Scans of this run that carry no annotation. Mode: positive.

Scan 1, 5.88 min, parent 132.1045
Ion m/z	INTENSITY
86.100	86
87.102	19
115.988	11
116.009	6
116.979	13
132.105	100

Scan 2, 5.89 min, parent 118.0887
Ion m/z	INTENSITY
101.019	16
118.090	100

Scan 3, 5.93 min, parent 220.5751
Ion m/z	INTENSITY
95.089	45
97.104	16
104.028	14
105.036	100
106.039	24
119.052	20
132.974	10
135.048	18
135.117	10
143.087	14
147.989	40
160.997	15
163.042	14
165.995	12
179.004	33
179.106	17
182.974	36
185.053	14
191.064	21
196.050	21
196.978	14
197.014	43
198.014	16
205.793	12
209.069	71
215.032	15
218.068	21
219.035	12

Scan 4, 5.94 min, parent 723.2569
Ion m/z	INTENSITY
115.024	4
133.092	4
135.123	4
147.117	4
165.092	5
241.149	7
279.234	4
293.211	4
307.147	4
313.218	5
316.200	5
327.190	4
337.113	5
363.135	4
365.139	10
366.138	6
379.154	5
380.254	4
381.111	100
382.114	20
383.110	10
383.158	4
384.120	6
411.248	5
541.305	4
720.363	5
721.404	5
721.447	4

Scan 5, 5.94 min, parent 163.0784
Ion m/z	INTENSITY
105.036	64
106.039	5
163.078	100

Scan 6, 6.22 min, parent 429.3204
Ion m/z	INTENSITY
86.099	6
90.057	6
97.067	9
97.105	8
104.049	5
105.037	8
109.102	5
110.071	5
117.069	6
121.108	6
124.082	6
132.105	9
133.091	5
135.117	6
136.077	5
160.998	7
185.128	6
187.149	5
233.150	5
263.193	5
315.181	5
340.211	6
394.203	5
410.347	8
411.283	5
421.270	5
427.303	11
429.321	100

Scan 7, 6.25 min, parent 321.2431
Ion m/z	INTENSITY
89.906	6
97.102	16
109.105	7
111.122	10
125.138	6
127.159	6
135.117	7
145.087	7
151.100	12
151.120	8
152.101	9
157.129	6
179.146	9
191.182	7
193.163	6
211.062	7
211.168	10
221.226	6
222.114	6
223.170	6
245.228	9
263.238	15
263.259	9
276.196	9
281.246	18
303.233	13
319.224	8
321.241	100

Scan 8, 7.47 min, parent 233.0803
Ion m/z	INTENSITY
83.086	5
97.102	4
114.056	5
115.028	7
116.992	16
121.067	17
135.121	8
144.119	8
150.134	13
174.069	9
177.163	13
233.082	100

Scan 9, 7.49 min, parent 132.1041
Ion m/z	INTENSITY
86.097	49
88.944	5
100.858	11
101.011	12
103.929	10
108.055	11
111.022	10
112.128	2
124.969	7
132.105	100

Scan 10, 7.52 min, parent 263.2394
Ion m/z	INTENSITY
93.070	39
113.969	66
133.105	22
135.123	100
148.069	35
154.138	48
163.050	50
164.161	53
179.189	52
183.068	20
189.175	69
190.004	39
200.067	43
209.149	31
217.194	54
219.214	39
221.117	43
235.244	48
244.212	20
245.145	42
245.226	79
246.232	32
252.163	39
253.250	42

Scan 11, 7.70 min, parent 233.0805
Ion m/z	INTENSITY
89.064	13
109.103	12
133.068	17
136.061	7
176.102	14
184.972	17
207.004	15
215.131	14
217.112	18
219.035	19
233.081	100

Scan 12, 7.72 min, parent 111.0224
Ion m/z	INTENSITY
88.004	100
97.011	84
98.011	58
106.023	61
107.143	12
108.898	13
109.022	54
111.024	22

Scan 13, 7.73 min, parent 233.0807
Ion m/z	INTENSITY
91.054	11
115.964	12
158.991	12
170.006	14
183.095	15
219.158	10
233.082	100

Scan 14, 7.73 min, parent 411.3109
Ion m/z	INTENSITY
75.892	14
89.062	10
95.087	12
107.072	27
129.092	12
137.130	11
139.146	11
141.130	13
147.117	10
158.022	11
159.120	13
160.128	12
161.131	12
181.123	18
187.149	11
203.141	11
204.086	13
258.050	12
264.259	11
273.262	12
329.293	10
367.253	12
391.323	11
392.322	11
395.369	14
409.227	11
409.275	11
411.310	100

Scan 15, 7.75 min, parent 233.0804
Ion m/z	INTENSITY
107.857	1
111.043	10
134.155	11
135.117	8
191.105	6
233.081	100

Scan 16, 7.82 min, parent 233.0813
Ion m/z	INTENSITY
113.141	11
126.067	24
141.991	18
153.057	12
157.087	27
157.990	16
165.166	13
167.208	7
183.044	2
193.194	5
233.079	100

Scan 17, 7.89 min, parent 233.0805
Ion m/z	INTENSITY
98.068	14
128.059	19
137.137	16
172.995	14
176.091	12
191.091	16
233.080	100

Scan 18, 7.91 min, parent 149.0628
Ion m/z	INTENSITY
105.034	25
116.973	15
126.892	8
149.062	100

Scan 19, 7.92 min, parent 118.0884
Ion m/z	INTENSITY
117.076	28
117.964	22
118.090	100
118.139	3

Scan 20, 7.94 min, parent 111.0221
Ion m/z	INTENSITY
90.514	35
98.514	27
99.514	68
100.514	100
108.517	35
109.517	19

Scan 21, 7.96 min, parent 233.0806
Ion m/z	INTENSITY
95.091	16
173.039	10
174.095	19
187.111	12
202.060	15
216.132	11
233.080	100

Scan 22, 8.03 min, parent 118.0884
Ion m/z	INTENSITY
115.964	12
118.087	100

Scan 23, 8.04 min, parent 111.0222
Ion m/z	INTENSITY
87.007	72
88.016	68
92.009	59
97.020	62
98.005	81
98.978	66
100.017	100
101.007	56
109.021	77

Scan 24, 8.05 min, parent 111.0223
Ion m/z	INTENSITY
87.012	60
88.003	64
89.002	91
94.082	59
100.017	100
108.945	50
108.968	19
109.022	90

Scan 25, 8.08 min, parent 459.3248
Ion m/z	INTENSITY
93.072	7
95.050	6
137.065	6
153.093	10
157.104	13
161.139	6
163.146	6
167.147	8
175.151	6
183.099	6
205.198	6
209.011	8
221.152	6
243.160	10
282.238	6
299.286	6
312.301	7
333.273	7
342.319	6
383.042	6
397.347	6
415.228	7
441.383	6
443.356	9
450.804	6
457.306	11
457.355	7
459.324	100

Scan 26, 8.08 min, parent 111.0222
Ion m/z	INTENSITY
79.909	86
98.009	100
111.020	79

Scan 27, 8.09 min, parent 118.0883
Ion m/z	INTENSITY
76.934	9
106.086	11
110.033	10
118.089	100

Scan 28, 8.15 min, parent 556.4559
Ion m/z	INTENSITY
76.043	22
87.050	22
99.083	22
121.102	22
133.068	22
133.101	35
136.121	20
189.065	20
189.169	46
207.174	50
209.151	26
227.126	32
251.204	20
255.164	20
259.251	20
279.031	22
282.210	100
283.174	20
283.205	22
298.217	21
300.217	50
301.217	31
457.943	21
476.431	20
538.443	68
539.449	41
548.897	21
554.447	24

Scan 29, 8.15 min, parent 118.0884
Ion m/z	INTENSITY
117.108	17
117.968	8
118.089	100
118.125	37

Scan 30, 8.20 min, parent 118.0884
Ion m/z	INTENSITY
117.087	14
117.104	9
118.089	100
118.123	14

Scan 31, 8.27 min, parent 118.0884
Ion m/z	INTENSITY
81.966	13
103.058	10
118.089	100

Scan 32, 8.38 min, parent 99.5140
Ion m/z	INTENSITY
88.015	31
88.506	45
90.508	91
95.213	4
97.010	100
99.516	54

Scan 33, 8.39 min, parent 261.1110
Ion m/z	INTENSITY
97.102	11
136.971	29
185.131	23
196.117	20
203.127	35
225.152	26
227.185	12
243.104	25
245.051	19
245.179	22
261.112	100

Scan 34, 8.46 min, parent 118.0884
Ion m/z	INTENSITY
117.119	11
118.088	100
118.128	12

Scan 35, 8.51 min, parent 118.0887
Ion m/z	INTENSITY
97.869	2
102.061	11
118.089	100

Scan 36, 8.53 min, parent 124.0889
Ion m/z	INTENSITY
97.076	5
98.043	7
106.078	5
124.088	100

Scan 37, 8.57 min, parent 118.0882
Ion m/z	INTENSITY
91.056	17
100.075	12
100.108	4
106.041	13
118.088	100

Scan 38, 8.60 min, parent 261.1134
Ion m/z	INTENSITY
129.051	45
131.062	8
177.111	36
261.116	100

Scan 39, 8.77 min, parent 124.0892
Ion m/z	INTENSITY
83.064	10
105.073	7
109.946	8
124.090	100

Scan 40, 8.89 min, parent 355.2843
Ion m/z	INTENSITY
114.143	12
127.141	8
162.872	1
171.071	9
188.893	9
223.108	9
256.318	11
264.246	7
267.163	14
274.138	11
277.214	14
284.296	7
292.244	9
298.173	9
311.188	8
311.798	6
325.337	7
328.197	10
332.319	7
339.962	6
341.147	11
353.080	15
353.121	16
353.158	4
353.195	10
353.274	7
353.322	6
355.284	100

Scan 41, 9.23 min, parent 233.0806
Ion m/z	INTENSITY
79.883	7
141.094	7
163.995	1
179.146	11
181.158	3
190.905	8
233.081	100

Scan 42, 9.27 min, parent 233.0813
Ion m/z	INTENSITY
98.023	2
120.951	6
139.078	9
175.090	14
190.877	7
190.899	8
191.903	5
221.229	10
233.081	100

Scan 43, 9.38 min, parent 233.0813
Ion m/z	INTENSITY
114.890	4
143.156	1
146.934	6
176.126	6
190.907	4
192.967	3
233.080	100

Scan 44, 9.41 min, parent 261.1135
Ion m/z	INTENSITY
75.059	12
111.897	14
140.097	17
144.097	16
144.145	18
148.083	13
165.102	26
185.161	8
200.062	14
217.162	17
223.051	12
225.143	14
227.173	18
245.101	13
251.923	9
256.710	9
261.117	100

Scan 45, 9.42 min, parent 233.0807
Ion m/z	INTENSITY
107.966	6
114.105	2
152.971	8
183.022	8
190.898	8
190.905	8
190.913	9
193.077	6
209.917	9
233.079	100

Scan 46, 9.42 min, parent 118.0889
Ion m/z	INTENSITY
76.938	8
113.933	6
115.969	8
118.087	100

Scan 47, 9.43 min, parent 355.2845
Ion m/z	INTENSITY
123.096	9
135.084	11
149.060	7
175.159	6
181.094	9
186.983	11
196.145	8
198.191	7
206.161	13
253.190	7
257.105	6
262.292	7
265.013	5
271.223	9
294.201	8
308.225	9
331.306	8
335.185	5
336.259	9
338.242	4
353.080	7
353.136	7
353.194	10
353.258	10
355.284	100

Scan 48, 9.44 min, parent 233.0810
Ion m/z	INTENSITY
143.147	3
163.088	9
181.988	10
190.907	21
197.117	11
212.882	4
220.886	5
233.080	100

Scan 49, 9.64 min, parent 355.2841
Ion m/z	INTENSITY
97.106	11
110.050	9
124.146	16
133.086	11
165.100	9
207.104	4
211.048	7
219.176	12
237.220	4
291.158	3
293.179	3
297.100	9
304.787	2
311.214	10
313.162	9
321.658	7
322.254	5
323.172	8
323.272	9
347.144	10
353.074	7
353.209	13
353.274	10
355.283	100

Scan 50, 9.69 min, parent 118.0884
Ion m/z	INTENSITY
97.421	18
108.744	10
118.089	100

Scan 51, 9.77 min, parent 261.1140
Ion m/z	INTENSITY
85.898	62
139.038	77
160.066	72
169.020	70
184.893	62
198.126	79
206.081	61
207.096	67
216.082	75
225.120	90
227.170	100
239.150	23
256.921	82

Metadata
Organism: Homo sapiens
Acquired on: maXis
Preparation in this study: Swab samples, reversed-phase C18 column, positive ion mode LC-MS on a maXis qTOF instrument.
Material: swab, ear
Method: C18 column, positive mode, maXis
Study: Surferbiome Morocco
Repository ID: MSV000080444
